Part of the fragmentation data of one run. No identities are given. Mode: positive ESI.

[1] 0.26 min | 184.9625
vs [>60%]: 96.002	126.926	143.998
s [25-60%]: 97.962	113.012	116.925	120.995	125.988	126.991	128.018	144.973	144.995	155.023	155.045	183.116

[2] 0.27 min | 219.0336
vs [>60%]: 131.004	177.010	191.038	200.043	208.051
s [25-60%]: 95.003	96.888	98.011	104.015	128.990	132.974	137.995	143.995	152.027	154.006	159.003	164.033	173.998	178.008	182.034	201.058	217.103

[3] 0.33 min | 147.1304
vs [>60%]: 111.103	120.109	129.114	138.119	147.127
s [25-60%]: 95.059	97.091	100.089	102.027	104.035	106.051	112.111	113.048	114.089	114.134	116.070	122.098	124.121	130.049	141.112	141.134	142.121

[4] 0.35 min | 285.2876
vs [>60%]: 152.056
s [25-60%]: 120.077	123.066	147.026	153.047	157.016	180.059	193.157	239.058	250.197	260.982	283.148
m [5-25%]: 121.102	195.173	241.947	247.022	257.247

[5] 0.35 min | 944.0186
vs [>60%]: 229.135	291.925	365.102	426.775	428.936	457.119	464.827	466.957	493.695	504.208	529.947	568.900	641.341	650.556	661.070	689.214	702.047	730.063	735.007	740.120	810.714	877.028

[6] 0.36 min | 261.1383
vs [>60%]: 132.100	133.106	155.112	170.059	173.998	176.030	200.086	203.126	218.002	239.261	259.128
s [25-60%]: 128.983	130.093	198.095	203.050	207.136	219.014	241.059	243.140

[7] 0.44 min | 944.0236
vs [>60%]: 121.155	135.846	294.921	421.831	452.518	471.544	713.478	767.168	878.643	884.623
s [25-60%]: 306.259	326.087	471.129	503.043	516.179	532.708	776.999	888.065
m [5-25%]: 518.405

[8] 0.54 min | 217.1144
vs [>60%]: 154.988	157.084	171.028	174.992	175.882	183.113	198.086
m [5-25%]: 184.146

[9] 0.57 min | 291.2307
vs [>60%]: 160.130
s [25-60%]: 158.110	160.048	161.019	161.135	179.112	189.102	202.137	229.000	237.905	238.172	273.220	274.221	291.228
m [5-25%]: 99.892	133.005	215.996	272.080	273.246	289.123

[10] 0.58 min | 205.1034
vs [>60%]: 188.071
s [25-60%]: 146.060	159.070	171.967	189.072	205.100
m [5-25%]: 128.954	143.068	144.085	155.050	157.988	161.069	161.957	170.012	188.954
w [<5%]: 146.108

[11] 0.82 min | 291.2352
vs [>60%]: 160.135	273.218
s [25-60%]: 85.039	102.092	112.072	121.940	123.107	128.171	140.112	160.056	187.109	188.028	231.070	235.038	271.253	274.219	289.099	289.199
m [5-25%]: 97.089	139.039	223.230	245.015

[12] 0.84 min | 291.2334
vs [>60%]: 160.131
s [25-60%]: 273.220
m [5-25%]: 117.995	123.041	140.109	142.119	148.995	153.101	161.059	161.135	175.105	188.022	196.982	218.048	220.169	221.933	232.221	274.211	276.910	289.079	289.174	291.235

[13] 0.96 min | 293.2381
vs [>60%]: 160.135
s [25-60%]: 161.137
m [5-25%]: 142.121	143.129	162.923	168.924	202.933	204.897	218.110	220.110	234.133	245.227	254.027	273.218	273.303	274.231

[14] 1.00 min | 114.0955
vs [>60%]: 114.093
m [5-25%]: 94.969	97.932

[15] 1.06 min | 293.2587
vs [>60%]: 160.132
m [5-25%]: 105.872	113.130	125.096	136.045	140.105	148.010	160.100	161.062	161.140	162.200	171.972	187.041	188.011	225.155	244.906	246.084	247.923	251.136	273.220	274.215
w [<5%]: 251.960

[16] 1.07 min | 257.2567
vs [>60%]: 109.105	131.000	135.116	144.896	150.961	153.094	170.062	195.181	201.191	219.208	220.208	237.031	238.228	240.173	255.084	255.116
s [25-60%]: 96.049	141.086	177.022	231.010	236.985	240.151

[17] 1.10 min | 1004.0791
vs [>60%]: 943.992	944.998
s [25-60%]: 507.942	946.034
m [5-25%]: 819.515	850.202	913.810	923.758	930.818	964.511	969.642	970.776	974.003	990.431
w [<5%]: 479.486

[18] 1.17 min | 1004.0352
vs [>60%]: 943.987
s [25-60%]: 181.083	567.922	668.597	693.871	750.883	944.990	947.019
m [5-25%]: 99.955	361.903	465.393	517.744	530.771	621.151	665.826	666.633	708.823	736.896	787.787	875.902	942.328	948.287

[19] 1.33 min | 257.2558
vs [>60%]: 257.254
s [25-60%]: 233.026	239.144
m [5-25%]: 135.091	185.911	195.120	195.913	202.126	213.928	254.287

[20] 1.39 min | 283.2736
vs [>60%]: 97.099	103.075	140.975	153.128	164.990	173.151	178.963	194.001	219.989	226.019	260.976	267.143	268.977	278.987	281.125
s [25-60%]: 94.873	190.956	237.004	264.890
m [5-25%]: 202.891

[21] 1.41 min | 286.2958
vs [>60%]: 117.889	120.951	131.002	176.969	195.123	225.107	227.004	242.117	244.993	249.901	269.176	271.280
s [25-60%]: 227.067	267.185	270.880
m [5-25%]: 121.025	265.246

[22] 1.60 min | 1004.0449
vs [>60%]: 944.001
m [5-25%]: 164.921	556.461	642.807	754.935	755.356	794.313	914.104	918.230	920.330	942.676	943.745	944.991	945.342	946.015	946.253	947.000	947.693	949.495	952.201	963.349	991.978

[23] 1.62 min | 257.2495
vs [>60%]: 257.247
s [25-60%]: 156.981
m [5-25%]: 145.119	166.985	171.138	212.011	213.020	219.208	228.906	236.930	238.981	239.144	240.997	255.224

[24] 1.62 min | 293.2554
vs [>60%]: 160.135
s [25-60%]: 119.048
m [5-25%]: 120.081	123.046	138.112	139.042	140.044	140.107	158.118	162.071	165.057	167.093	227.971	235.099	249.078	273.217	274.205

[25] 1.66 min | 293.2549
vs [>60%]: 160.132
s [25-60%]: 101.949	102.092	117.069	123.043	124.048	139.038	142.083	142.125	143.126	149.135	158.115	160.025	160.051	161.064	193.099	233.016	237.062	272.875	273.224	291.072	291.232

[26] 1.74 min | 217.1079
vs [>60%]: 125.993	128.990	157.975	161.128	175.991	176.982	183.107	187.055	187.951	201.010	215.095

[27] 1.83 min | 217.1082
vs [>60%]: 113.964	125.983	131.005	144.079	156.000	168.922	182.873	215.096
s [25-60%]: 166.949	174.995	199.012	211.831
m [5-25%]: 159.115

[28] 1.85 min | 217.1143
vs [>60%]: 114.952	125.986	129.941	144.087	148.075	153.089	174.989	177.011	183.027	185.124	199.113	199.995	204.897	207.807
s [25-60%]: 195.012

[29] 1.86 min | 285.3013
vs [>60%]: 199.197	218.996	223.092	224.105	229.012	265.249	283.152
s [25-60%]: 133.088	177.130	225.104	227.010	267.058	283.124	283.255
m [5-25%]: 239.012

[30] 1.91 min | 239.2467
vs [>60%]: 96.094	109.103	114.093	153.131	219.013
s [25-60%]: 174.986

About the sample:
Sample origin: Homo sapiens
Instrument: maXis
Material: skin swab
Extract: ethanol-water (1:1)
Clinical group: healthy
Method: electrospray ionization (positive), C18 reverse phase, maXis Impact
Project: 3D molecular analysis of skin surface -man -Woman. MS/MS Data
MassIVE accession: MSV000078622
